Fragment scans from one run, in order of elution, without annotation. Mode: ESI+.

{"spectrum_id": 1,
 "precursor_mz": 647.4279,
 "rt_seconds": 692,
 "msms": [[389.248,0.033],[438.783,0.033],[496.329,0.044],[510.335,0.042],[613.079,0.033],[632.100,0.094],[632.411,0.054],[632.748,0.039],[633.103,0.036],[643.775,0.081],[644.110,0.064],[647.426,1.000]]}

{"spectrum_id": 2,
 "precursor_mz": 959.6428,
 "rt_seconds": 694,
 "msms": [[87.046,0.029],[957.693,0.030],[959.645,1.000]]}

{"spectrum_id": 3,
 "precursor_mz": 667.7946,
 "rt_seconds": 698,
 "msms": [[664.445,0.045],[667.791,1.000]]}

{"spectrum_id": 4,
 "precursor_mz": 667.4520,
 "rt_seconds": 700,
 "msms": [[510.843,0.022],[651.441,0.022],[651.770,0.042],[665.544,0.022],[667.452,1.000]]}

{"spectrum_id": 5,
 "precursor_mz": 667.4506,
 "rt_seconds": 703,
 "msms": [[87.044,0.010],[117.092,0.012],[273.196,0.010],[380.748,0.010],[409.271,0.011],[423.271,0.012],[438.287,0.020],[505.336,0.015],[651.435,0.026],[651.776,0.032],[652.109,0.015],[667.454,1.000]]}

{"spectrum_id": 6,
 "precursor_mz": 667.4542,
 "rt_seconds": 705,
 "msms": [[351.226,0.009],[380.241,0.008],[447.291,0.012],[467.815,0.011],[505.343,0.012],[510.334,0.009],[582.394,0.008],[621.408,0.013],[651.445,0.017],[651.771,0.016],[652.113,0.018],[667.455,1.000]]}

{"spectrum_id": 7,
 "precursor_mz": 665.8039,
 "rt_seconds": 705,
 "msms": [[136.064,0.244],[380.245,0.359],[389.252,0.262],[423.263,0.247],[467.311,0.279],[475.294,0.259],[505.337,0.306],[563.381,0.365],[621.418,0.303],[651.439,0.459],[651.771,0.765],[652.098,0.291],[662.787,1.000],[663.120,0.835],[663.459,0.568]]}

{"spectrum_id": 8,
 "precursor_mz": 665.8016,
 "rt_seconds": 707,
 "msms": [[136.065,0.449],[233.174,0.402],[273.189,0.304],[409.265,0.384],[438.296,0.301],[447.292,0.352],[621.430,0.398],[651.442,0.725],[651.770,0.511],[662.778,1.000],[663.119,0.960],[663.450,0.750],[663.793,0.355]]}

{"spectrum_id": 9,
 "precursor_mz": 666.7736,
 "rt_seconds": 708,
 "msms": [[438.294,0.060],[447.299,0.054],[495.270,0.049],[621.430,0.047],[651.766,0.076],[652.108,0.082],[663.119,0.078],[663.449,0.078],[663.776,0.055],[666.774,1.000]]}

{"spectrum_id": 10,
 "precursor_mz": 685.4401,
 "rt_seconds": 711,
 "msms": [[685.290,0.009],[685.440,1.000]]}

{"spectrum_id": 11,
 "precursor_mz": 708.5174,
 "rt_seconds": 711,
 "msms": [[439.206,0.099],[440.213,0.040],[495.269,0.739],[496.276,0.236],[497.272,0.066],[551.332,0.954],[552.334,0.321],[553.327,0.060],[607.396,1.000],[608.397,0.458],[609.401,0.109],[663.367,0.040],[663.457,0.997],[664.462,0.510],[665.471,0.086],[705.466,0.063],[706.132,0.044],[708.508,0.034]]}

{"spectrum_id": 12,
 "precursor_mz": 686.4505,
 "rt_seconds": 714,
 "msms": [[117.091,0.027],[670.777,0.031],[671.123,0.032],[671.460,0.033],[686.454,1.000]]}

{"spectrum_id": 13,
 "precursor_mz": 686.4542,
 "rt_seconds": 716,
 "msms": [[417.248,0.017],[452.788,0.020],[667.440,0.018],[670.786,0.032],[671.119,0.037],[671.451,0.025],[683.436,0.035],[684.449,0.018],[686.453,1.000]]}

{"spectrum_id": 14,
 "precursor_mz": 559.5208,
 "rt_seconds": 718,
 "msms": [[559.415,0.033],[559.520,1.000]]}

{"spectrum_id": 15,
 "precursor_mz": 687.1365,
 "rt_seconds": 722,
 "msms": [[409.265,0.029],[533.332,0.017],[559.516,0.020],[670.791,0.036],[671.133,0.023],[671.444,0.020],[685.343,0.016],[685.439,0.134],[687.135,1.000]]}

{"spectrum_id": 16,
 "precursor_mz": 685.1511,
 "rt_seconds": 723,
 "msms": [[371.241,0.476],[467.311,0.418],[559.523,0.427],[621.419,0.369],[670.788,0.466],[671.124,0.495],[682.131,0.942],[682.468,1.000],[682.805,0.942],[683.464,0.553]]}

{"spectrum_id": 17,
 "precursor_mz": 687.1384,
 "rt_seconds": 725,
 "msms": [[467.812,0.012],[496.330,0.015],[554.395,0.018],[621.412,0.017],[671.458,0.018],[685.438,0.105],[687.136,1.000]]}

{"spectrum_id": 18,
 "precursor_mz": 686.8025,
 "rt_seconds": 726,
 "msms": [[679.458,0.014],[684.384,0.014],[686.803,1.000]]}

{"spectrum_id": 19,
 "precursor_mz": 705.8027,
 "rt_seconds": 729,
 "msms": [[686.807,0.088],[687.134,0.064],[687.477,0.073],[690.131,0.039],[690.469,0.052],[705.802,1.000]]}

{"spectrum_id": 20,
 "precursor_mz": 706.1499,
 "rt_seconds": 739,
 "msms": [[690.151,0.032],[690.470,0.029],[706.147,1.000]]}

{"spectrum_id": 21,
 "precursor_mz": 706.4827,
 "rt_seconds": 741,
 "msms": [[380.252,0.039],[467.814,0.021],[496.849,0.027],[706.486,1.000]]}

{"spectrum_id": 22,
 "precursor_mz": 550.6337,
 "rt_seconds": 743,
 "msms": [[547.385,0.042],[550.631,1.000]]}

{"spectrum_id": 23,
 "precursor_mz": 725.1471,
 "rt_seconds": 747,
 "msms": [[685.435,0.114],[686.458,0.040],[706.486,0.146],[706.820,0.045],[709.827,0.057],[725.148,1.000]]}

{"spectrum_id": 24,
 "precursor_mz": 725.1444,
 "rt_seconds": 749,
 "msms": [[685.431,0.140],[706.128,0.046],[706.483,0.052],[706.826,0.092],[709.467,0.063],[709.795,0.063],[725.147,1.000]]}

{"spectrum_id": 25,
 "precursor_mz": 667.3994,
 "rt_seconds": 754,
 "msms": [[666.781,0.117],[667.106,0.140],[667.404,1.000],[667.798,0.075]]}

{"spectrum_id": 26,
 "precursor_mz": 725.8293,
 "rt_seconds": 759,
 "msms": [[496.337,0.046],[685.440,0.121],[686.445,0.069],[725.829,1.000]]}

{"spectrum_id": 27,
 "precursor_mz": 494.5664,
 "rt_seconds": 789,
 "msms": [[90.959,0.018],[90.977,0.038],[158.965,0.117],[184.892,0.024],[226.950,0.119],[270.304,0.017],[494.566,1.000]]}

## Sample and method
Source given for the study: food metagenome
MS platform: maXis
Sample: extract: ethanol; material: food and beverage; method: C18 RP-UHPLC, Bruker maXis Impact Q-TOF, positive mode LC-MS/MS
Title: Global Foodomics dataset 3500
Tags: food
